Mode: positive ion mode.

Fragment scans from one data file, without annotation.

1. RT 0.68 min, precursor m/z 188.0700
m/z 186.1232:42;188.0700:1000.

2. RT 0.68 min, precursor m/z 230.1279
m/z 221.1227:575;230.1279:1000.

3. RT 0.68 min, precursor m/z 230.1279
m/z 70.0657:142;79.0216:152;155.1017:1000;159.0681:150;172.0756:82;212.1176:321;221.1228:784.

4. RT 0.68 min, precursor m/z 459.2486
m/z 405.2172:354;423.2264:470;459.2485:1000.

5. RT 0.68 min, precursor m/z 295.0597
m/z 254.0550:579;256.0522:503;295.0597:1000.

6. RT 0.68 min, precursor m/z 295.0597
m/z 79.0216:38;92.0266:53;98.9756:69;116.9859:61;122.0363:33;137.0598:1000;138.0633:81;176.9892:224;194.9999:289;234.9894:40;237.0105:31;255.0031:257.

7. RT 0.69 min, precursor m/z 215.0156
m/z 79.0218:103;106.9998:145;116.0053:1000;121.0283:61;125.0106:122;137.0017:188;146.0070:576.

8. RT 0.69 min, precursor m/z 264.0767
m/z 264.0767:1000.

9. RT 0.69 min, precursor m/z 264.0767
m/z 81.0703:1000;92.0281:401;101.0035:293;158.9536:594;225.0699:551;249.0267:213.

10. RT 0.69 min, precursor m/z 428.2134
m/z 69.0340:328;81.0704:814;85.0287:295;87.0444:490;97.0288:491;99.0808:458;115.0388:981;133.0493:1000.

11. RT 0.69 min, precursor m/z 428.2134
m/z 69.0342:500;81.0703:729;87.0445:451;99.0806:587;115.0390:902;133.0491:1000.

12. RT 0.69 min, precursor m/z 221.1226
m/z 221.1227:1000.

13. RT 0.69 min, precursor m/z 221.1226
m/z 61.0112:63;79.0215:50;92.0276:28;145.9784:27;155.1019:76;159.0070:91;161.0023:1000;205.9822:195;221.1227:27.

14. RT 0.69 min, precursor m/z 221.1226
m/z 61.0112:80;79.0215:46;155.1016:62;159.0063:100;161.0022:1000;179.0129:34;205.9821:183.

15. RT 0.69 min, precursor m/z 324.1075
m/z 324.1075:1000.

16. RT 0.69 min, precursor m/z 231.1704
m/z 231.1703:1000.

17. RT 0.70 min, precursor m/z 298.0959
m/z 298.0959:1000.

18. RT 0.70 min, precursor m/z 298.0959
m/z 61.0111:101;134.9556:46;136.0615:1000;174.9510:47;178.9455:51;192.9617:638;193.9691:256;196.9560:116;237.9589:429;252.9650:101;253.9731:83;298.0967:113.

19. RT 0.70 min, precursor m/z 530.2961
m/z 307.1321:484;530.2961:1000.

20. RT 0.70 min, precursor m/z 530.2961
m/z 58.9214:52;104.1076:62;530.2961:1000.

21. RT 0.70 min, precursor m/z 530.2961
m/z 104.1074:92;530.2961:1000.

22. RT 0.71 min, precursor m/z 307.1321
m/z 307.1321:1000.

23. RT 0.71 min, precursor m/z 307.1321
m/z 72.0815:438;79.0218:548;84.0449:447;118.0862:386;183.1129:844;229.1183:1000.

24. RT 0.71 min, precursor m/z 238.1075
m/z 238.1075:1000.

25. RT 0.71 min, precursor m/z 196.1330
m/z 196.1330:1000.

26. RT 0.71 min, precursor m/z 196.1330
m/z 86.0038:35;95.0091:27;97.9945:25;106.9999:140;116.0051:1000;125.0104:186;136.1120:41;137.0015:135;146.0069:434;196.1330:193.

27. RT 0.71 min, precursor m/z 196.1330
m/z 86.0038:36;95.0091:24;97.9945:28;106.9998:119;116.0051:1000;125.0104:211;136.1120:62;137.0016:129;146.0069:461;196.1330:234.

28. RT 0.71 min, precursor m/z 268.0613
m/z 268.0613:1000.

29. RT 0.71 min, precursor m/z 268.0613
m/z 79.0217:217;182.0338:253;191.0390:229;229.0547:924;238.0598:1000.

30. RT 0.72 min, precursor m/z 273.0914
m/z 261.0534:1000;273.0914:623.
